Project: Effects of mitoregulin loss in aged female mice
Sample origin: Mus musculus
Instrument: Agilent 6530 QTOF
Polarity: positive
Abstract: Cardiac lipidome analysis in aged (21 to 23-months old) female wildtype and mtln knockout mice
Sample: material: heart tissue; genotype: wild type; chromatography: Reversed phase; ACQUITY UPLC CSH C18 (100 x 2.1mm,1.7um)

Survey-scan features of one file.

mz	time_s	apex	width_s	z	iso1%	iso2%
470.043	110	4.2e3	29	-	-	-
469.794	110	3.5e3	31	-	-	-
296.258	110	3.5e3	13	-	-	-
455.971	110	2.0e3	38	-	-	-
484.381	111	1.1e4	12	-	-	-
405.527	111	1.1e4	47	2	25	-
938.579	111	3.5e3	32	1	70	-
573.423	111	3.2e3	5	-	-	-
683.447	111	2.5e3	39	-	-	-
440.358	111	1.1e4	13	-	-	-
441.355	111	3.3e3	15	-	-	-
308.279	111	2.8e3	12	-	-	-
313.144	111	2.6e3	9	-	-	-
444.781	111	2.0e3	5	-	-	-
398.588	111	2.0e3	9	3	89	-
540.700	112	1.7e4	50	-	-	-
396.328	112	1.2e4	11	1	25	-
581.379	112	8.8e3	16	-	-	-
352.307	112	7.0e3	13	1	22	-
466.778	112	5.3e3	9	-	-	-
465.778	113	1.0e4	9	-	-	-
454.970	113	8.9e3	60	-	-	-
930.545	113	7.1e3	9	1	52	45
405.778	113	6.7e3	46	2	25	-
384.347	113	5.4e3	6	-	-	-
335.277	113	3.3e3	12	-	-	-
291.251	113	3.0e3	11	-	-	-
467.287	113	2.8e3	6	-	-	-
309.183	113	2.2e4	9	2	35	-
517.859	113	1.0e4	16	1	16	-
626.056	113	9.4e3	30	3	116	-
310.183	113	8.8e3	9	2	33	-
466.285	113	6.4e3	10	1	36	-
939.080	113	3.9e3	29	1	33	-
345.906	113	2.0e3	35	3	77	-
385.344	113	1.9e3	5	-	-	-
459.260	113	1.8e3	8	-	-	-
1069.682	114	2.3e4	10	1	63	57
345.241	114	9.5e3	12	3	58	-
343.226	114	2.2e3	4	-	-	-
358.567	114	2.1e3	6	-	-	-
357.234	115	2.4e4	11	3	62	-
513.338	115	1.2e4	11	-	-	-
495.342	115	4.7e3	16	2	49	-
342.558	115	3.3e3	9	-	-	-
513.831	116	6.5e3	11	1	51	-
1095.599	116	2.3e3	9	1	60	-
263.128	116	2.1e3	9	-	-	-
548.308	116	1.2e4	9	2	60	-
516.649	116	6.0e3	10	3	104	-
774.469	117	7.0e3	10	2	107	-
342.891	117	2.3e3	8	-	-	-
544.341	118	2.4e4	15	1	38	12
596.338	118	3.5e3	9	-	-	-
416.533	118	2.6e3	41	-	-	-
419.184	118	2.2e3	11	-	-	-
519.829	119	2.5e4	9	1	22	-
1038.647	119	7.4e3	9	1	64	25
472.342	119	5.2e3	10	1	43	-
557.360	119	3.6e3	12	2	65	-
845.548	119	2.2e3	28	-	-	-
443.357	119	2.2e3	10	-	-	-
279.159	120	2.1e4	9	1	20	-
149.023	120	1.1e4	9	1	10	-
558.359	120	2.1e3	21	2	56	-
398.771	121	2.9e3	31	-	-	-
542.336	121	2.9e3	18	-	-	-
347.229	121	2.5e3	9	-	-	-
366.271	121	2.1e3	5	-	-	-
866.557	121	2.4e4	27	2	103	-
301.141	121	1.1e4	10	1	23	-
442.349	121	7.6e3	11	-	-	-
554.707	121	5.3e3	58	3	96	-
394.271	121	4.2e3	9	-	-	-
434.536	121	3.7e3	27	-	-	-
676.425	121	2.8e3	11	2	72	-
422.777	121	2.7e3	25	-	-	-
889.072	121	2.2e3	55	2	66	-
753.972	121	2.1e3	63	-	-	-
434.278	122	9.9e3	6	-	-	-
563.701	122	8.8e3	25	3	60	-
844.544	122	3.2e3	23	2	104	-
554.291	122	2.4e3	7	-	-	-
433.784	123	1.4e4	27	2	70	-
597.376	123	1.0e4	73	-	-	-
434.034	123	1.6e4	26	-	-	-
223.116	123	2.7e3	100	-	-	-
397.304	123	2.0e3	6	-	-	-
563.366	124	9.1e3	23	-	-	-
531.321	124	5.0e3	55	-	-	-
456.299	124	4.8e3	19	1	25	-
579.378	124	4.5e3	26	-	-	-
309.186	124	4.3e3	6	-	-	-
423.028	124	2.9e3	23	-	-	-
569.676	125	8.5e3	11	3	93	-
854.006	125	6.7e3	12	2	103	-
300.288	125	3.4e3	11	1	29	-
845.044	125	3.2e3	23	-	-	-
399.264	125	2.6e3	22	-	-	-
224.128	125	2.4e4	150	-	-	-
448.342	125	1.8e4	9	1	31	6
597.878	125	6.8e3	70	-	-	-
369.201	125	2.7e3	7	-	-	-
762.556	126	5.1e3	13	1	43	-
386.326	126	3.6e3	6	1	26	-
347.230	126	2.2e3	9	-	-	-
434.798	126	2.1e3	11	-	-	-
412.312	126	2.1e3	6	-	-	-
497.664	127	9.5e3	12	3	96	-
806.583	127	3.0e3	12	1	53	-
718.531	128	7.2e3	12	1	39	13
423.278	128	2.1e3	28	-	-	-
745.992	128	9.8e3	12	2	91	-
256.176	128	3.3e3	154	-	-	-
168.121	128	2.0e3	186	-	-	-
505.806	129	2.1e3	14	2	72	-
586.452	130	1.3e4	13	1	35	-
630.479	130	1.1e4	12	1	33	-
639.387	130	9.9e3	11	2	80	-
674.505	130	9.3e3	12	1	37	-
240.151	130	1.9e3	38	-	-	-
392.313	130	3.7e3	17	-	-	-
370.330	131	4.1e3	18	-	-	-
542.426	132	1.5e4	12	1	33	9
454.374	133	1.8e4	12	1	30	-
498.396	133	1.8e4	11	1	28	-
340.321	133	2.5e3	6	-	-	-
410.347	133	1.7e4	13	1	27	-
366.321	133	1.1e4	13	1	25	11
349.294	133	5.9e3	13	-	-	-
225.132	133	3.6e3	149	-	-	-
394.323	133	2.1e3	9	-	-	-
533.320	133	2.0e3	31	-	-	-
518.333	133	1.8e3	7	-	-	-
305.268	134	5.8e3	12	1	23	-
522.793	134	5.1e3	9	2	63	-
322.294	135	4.8e3	12	-	-	-
416.276	135	3.8e3	4	-	-	-
348.288	135	3.0e3	22	-	-	-
308.293	135	2.9e3	18	1	29	-
393.319	135	2.3e3	12	-	-	-
505.312	135	1.9e3	18	-	-	-
266.166	135	1.8e3	15	-	-	-
394.267	136	3.5e3	17	-	-	-
546.355	137	2.7e3	22	1	44	51
564.299	138	5.9e3	7	-	-	-
124.087	138	2.5e3	308	-	-	-
250.100	138	2.2e3	100	-	-	-
412.340	138	4.0e3	10	1	28	-
186.058	139	1.3e4	141	-	-	-
748.957	139	3.7e3	12	2	86	-
499.641	140	2.9e3	12	3	94	-
631.062	140	2.2e3	32	-	-	-
471.380	140	4.0e3	9	1	41	-
674.476	141	3.7e3	7	-	-	-
749.957	141	2.6e3	11	2	62	-
593.382	141	2.1e3	11	-	-	-
625.314	142	6.2e3	8	-	-	-
465.405	142	4.3e3	13	1	38	-
346.270	142	3.4e3	25	-	-	-
626.365	142	3.2e3	4	-	-	-
487.386	142	2.9e3	11	-	-	-
493.359	142	2.0e3	10	-	-	-
324.290	143	6.7e3	17	1	27	-
632.415	143	4.6e3	8	1	44	-
631.398	143	2.9e3	12	-	-	-
688.501	143	2.6e3	4	-	-	-
242.284	143	2.1e3	86	-	-	-
366.330	143	6.7e3	7	1	29	-
104.107	143	3.1e3	16	-	-	-
534.301	144	6.8e3	6	-	-	-
630.726	144	2.1e3	27	-	-	-
586.312	144	2.0e3	7	-	-	-
991.671	144	1.8e3	4	1	48	-
450.359	145	3.7e3	9	1	35	-
544.338	145	2.5e3	7	-	-	-
522.662	146	8.8e3	11	-	-	-
1562.955	146	4.6e3	9	1	96	51
121.051	146	2.7e3	306	-	-	-
485.361	146	2.6e3	42	-	-	-
391.497	147	5.7e3	10	2	50	-
391.747	147	4.4e3	11	-	-	-
522.997	147	3.4e3	8	-	-	-
327.337	147	2.6e3	8	-	-	-
602.372	148	3.0e3	7	1	51	-
454.295	148	3.1e3	9	-	-	-
733.443	148	2.1e3	12	2	71	-
484.384	149	2.0e3	14	-	-	-
732.546	150	4.4e3	14	1	44	-
776.573	150	3.0e3	16	1	46	-
820.601	150	1.8e3	13	-	-	-
228.232	151	2.1e4	7	1	16	-
435.278	152	8.4e3	9	1	30	48
634.377	152	6.9e3	9	1	37	20
688.519	152	5.3e3	15	1	47	-
648.392	152	3.1e3	7	1	49	-
592.331	152	2.8e3	9	-	-	-
378.580	152	2.0e3	7	3	62	-
1133.721	153	1.4e4	11	1	67	25
600.468	153	7.7e3	16	1	40	-
644.495	153	6.3e3	14	1	39	-
547.271	153	4.7e3	9	-	-	-
334.310	153	2.7e3	11	-	-	-
569.254	153	2.4e3	7	1	38	-
946.598	153	1.9e3	6	-	-	-
512.582	153	1.8e3	45	-	-	-
376.226	153	6.1e3	9	1	27	35
368.316	153	4.1e3	10	1	31	-
425.359	153	4.0e3	16	-	-	-
374.304	153	2.9e3	9	1	30	-
399.267	153	2.0e3	16	-	-	-
512.415	154	1.0e4	16	-	-	-
556.442	154	8.9e3	16	1	33	-
588.395	154	3.4e3	6	1	36	-
824.536	154	2.5e3	96	-	-	-
627.059	154	2.4e3	14	-	-	-
504.326	155	9.5e3	9	-	-	-
551.381	155	8.9e3	9	1	28	-
689.895	155	8.6e3	9	2	89	-
432.784	155	5.6e3	16	-	-	-
390.297	155	4.1e3	11	1	32	-
532.356	155	2.9e3	7	-	-	-
512.081	155	1.9e3	53	-	-	-
470.044	155	1.9e3	16	-	-	-
468.390	155	1.1e4	16	1	30	-
528.393	155	9.1e3	9	-	-	-
626.056	155	6.9e3	18	3	119	-
505.323	155	3.8e3	11	1	29	-
336.311	155	3.6e3	16	-	-	-
574.396	155	2.7e3	6	-	-	-
864.560	155	2.4e3	9	1	59	-
938.578	156	3.4e3	17	2	111	-
513.406	156	3.0e3	6	-	-	-
683.106	156	2.5e3	51	-	-	-
675.520	156	1.9e3	9	1	45	-
544.339	157	3.2e3	8	-	-	-
301.193	157	2.0e3	9	-	-	-
626.725	157	4.9e3	16	-	-	-
452.775	157	3.3e3	8	-	-	-
550.345	157	2.4e3	9	-	-	-
380.337	158	7.2e3	17	1	25	-
682.772	158	3.7e3	43	-	-	-
300.851	158	2.6e3	9	-	-	-
548.368	158	2.1e3	11	-	-	-
321.240	158	1.8e3	19	-	-	-
607.367	159	7.9e3	9	2	75	-
487.354	159	3.9e3	7	-	-	-
319.284	159	3.7e3	16	-	-	-
363.306	159	3.1e3	16	-	-	-
444.368	159	2.9e3	10	-	-	-
512.334	159	2.7e3	42	2	43	-
299.257	159	2.1e3	21	-	-	-
572.310	160	1.9e3	6	-	-	-
352.246	160	2.0e3	9	-	-	-
350.306	161	3.6e3	9	-	-	-
372.290	161	2.6e3	9	-	-	-
611.042	162	4.2e3	12	3	134	-
824.040	162	2.8e3	95	1	37	-
480.339	162	2.7e3	6	1	32	-
549.363	162	4.6e3	38	-	-	-
480.343	162	3.2e3	7	1	27	-
187.060	162	2.0e3	117	-	-	-
532.331	162	1.9e3	8	-	-	-
436.952	163	3.5e3	10	3	104	-
899.517	163	2.1e3	11	-	-	-
339.473	163	2.1e3	11	-	-	-
412.279	163	1.8e3	23	-	-	-
658.414	164	6.1e3	9	-	-	-
439.635	164	4.8e3	15	3	76	-
654.921	164	4.3e3	11	2	96	-
452.960	164	3.6e3	12	-	-	-
658.947	164	3.5e3	16	-	-	-
423.223	164	3.2e3	8	1	36	-
579.276	164	3.0e3	8	1	43	-
339.222	164	2.5e3	11	2	44	-
630.384	164	2.4e3	9	-	-	-
595.251	164	2.1e3	7	-	-	-
451.627	165	2.4e4	11	3	82	-
644.398	165	1.5e4	8	1	49	19
557.294	165	1.0e4	7	1	40	15
602.354	165	4.7e3	9	1	45	-
659.443	165	4.7e3	8	1	32	-
656.408	165	4.2e3	9	1	43	-
1352.856	165	3.6e3	11	1	78	68
338.972	165	2.9e3	11	-	-	-
339.225	165	2.5e3	11	-	-	-
412.772	165	2.3e3	65	2	52	-
450.265	165	2.4e3	11	-	-	-
440.308	165	2.3e3	11	-	-	-
492.980	166	3.1e3	82	-	-	-
550.320	167	9.9e3	7	1	34	11
533.315	167	2.2e3	23	-	-	-
441.284	167	5.3e3	11	3	76	-
620.404	167	4.3e3	16	-	-	-
721.117	167	2.7e3	40	-	-	-
540.588	167	2.2e3	35	-	-	-
661.418	168	1.9e4	9	2	71	-
746.560	169	4.8e3	16	1	43	-
493.316	169	2.6e3	72	-	-	-
416.278	169	2.1e3	6	-	-	-
549.697	170	4.4e3	93	-	-	-
351.245	170	2.1e3	54	-	-	-
702.536	170	7.1e3	15	1	41	-
454.279	170	6.0e3	11	-	-	-
405.780	170	2.8e3	36	-	-	-
465.315	170	2.4e3	31	-	-	-
244.191	170	2.4e3	12	-	-	-
504.336	170	1.9e3	31	-	-	-
790.589	171	3.1e3	16	-	-	-
739.970	171	2.6e3	97	-	-	-
278.248	171	2.6e3	23	-	-	-
405.825	171	1.9e3	11	-	-	-
342.335	172	3.3e3	6	-	-	-
540.847	172	3.0e3	54	-	-	-
519.399	172	2.1e3	9	-	-	-
196.127	172	2.0e3	294	-	-	-
658.508	172	9.1e3	16	1	42	-
720.783	172	3.5e3	42	-	-	-
619.748	172	2.4e3	41	-	-	-
614.484	173	1.2e4	16	1	34	9
287.158	174	3.1e3	8	-	-	-
572.304	174	2.2e3	6	-	-	-
510.357	175	8.6e3	9	1	28	-
738.965	175	4.6e3	88	-	-	-
173.078	175	2.2e3	65	-	-	-
326.304	175	3.4e3	16	1	30	-
570.456	176	1.6e4	15	1	36	8
664.066	176	4.8e3	13	-	-	-
664.735	176	3.4e3	12	-	-	-
620.083	176	3.0e3	95	-	-	-
482.405	177	1.9e4	16	1	30	-
531.314	177	4.6e3	20	1	46	-
739.467	177	4.3e3	64	-	-	-
550.031	177	2.5e3	84	-	-	-
465.064	177	2.0e3	97	-	-	-
438.379	178	2.0e4	16	1	29	7
548.302	178	1.5e4	7	-	-	-
632.395	178	3.3e3	9	1	49	-
526.433	179	2.2e4	15	1	30	7
618.380	179	6.5e3	8	1	44	-
289.279	179	2.5e3	18	-	-	-
407.754	179	2.5e3	25	-	-	-
476.321	180	6.5e3	47	2	38	-
333.299	180	4.6e3	20	1	29	-
439.199	180	2.7e3	9	-	-	-
348.287	180	2.6e3	17	-	-	-
996.095	180	2.2e3	14	2	67	-
394.353	180	1.4e4	16	1	27	-
350.326	180	8.7e3	16	1	25	-
452.371	180	5.2e3	11	1	35	-
376.319	182	2.7e4	9	1	40	7
392.301	182	3.3e3	8	-	-	-
658.093	182	2.8e3	26	3	74	-
306.300	182	1.8e3	16	-	-	-
664.397	182	6.3e3	26	-	-	-
441.441	182	5.5e3	11	1	38	-
455.456	182	3.1e3	11	1	39	-
493.822	182	2.1e3	23	-	-	-
512.408	183	5.6e3	7	1	38	-
414.357	183	4.8e3	10	1	30	14
1008.146	183	3.4e3	93	-	-	-
505.080	184	5.2e3	38	-	-	-
592.057	184	3.4e3	21	3	117	-
673.771	184	2.0e3	66	-	-	-
455.279	184	1.1e4	6	-	-	-
368.352	184	7.7e3	8	1	28	-
462.379	184	7.4e3	6	1	30	-
451.302	184	6.5e3	7	-	-	-
423.330	184	5.7e3	7	-	-	-
664.885	184	3.1e3	10	2	91	-
424.343	184	1.9e3	8	-	-	-
357.301	185	1.5e4	7	1	26	-
504.426	185	7.9e3	7	1	32	-
549.361	185	4.7e3	10	-	-	-
339.291	185	4.2e3	6	-	-	-
518.440	185	3.7e3	7	-	-	-
516.425	185	3.0e3	6	1	39	-
657.760	185	2.0e3	37	-	-	-
887.580	185	1.8e3	19	2	92	-
672.435	186	1.2e4	84	-	-	-
504.579	186	6.5e3	37	-	-	-
392.307	186	3.2e3	8	1	38	-
358.367	186	3.2e3	85	1	28	-
280.263	186	2.4e3	8	-	-	-
442.298	186	2.2e3	15	-	-	-
504.830	187	8.0e3	58	-	-	-
456.283	187	2.6e3	8	-	-	-
592.723	187	3.3e3	26	-	-	-
673.103	188	9.5e3	58	-	-	-
1008.649	188	4.1e3	92	-	-	-
673.438	189	4.8e3	60	-	-	-
505.327	189	3.8e3	31	-	-	-
317.144	189	2.4e3	43	-	-	-
541.039	189	2.0e3	20	-	-	-
1009.150	190	2.8e3	92	-	-	-
533.310	190	2.1e3	8	1	43	-
672.769	191	1.4e4	58	-	-	-
439.424	192	1.5e4	11	1	31	-
453.441	192	1.2e4	10	1	33	-
659.406	192	4.7e3	8	1	49	-
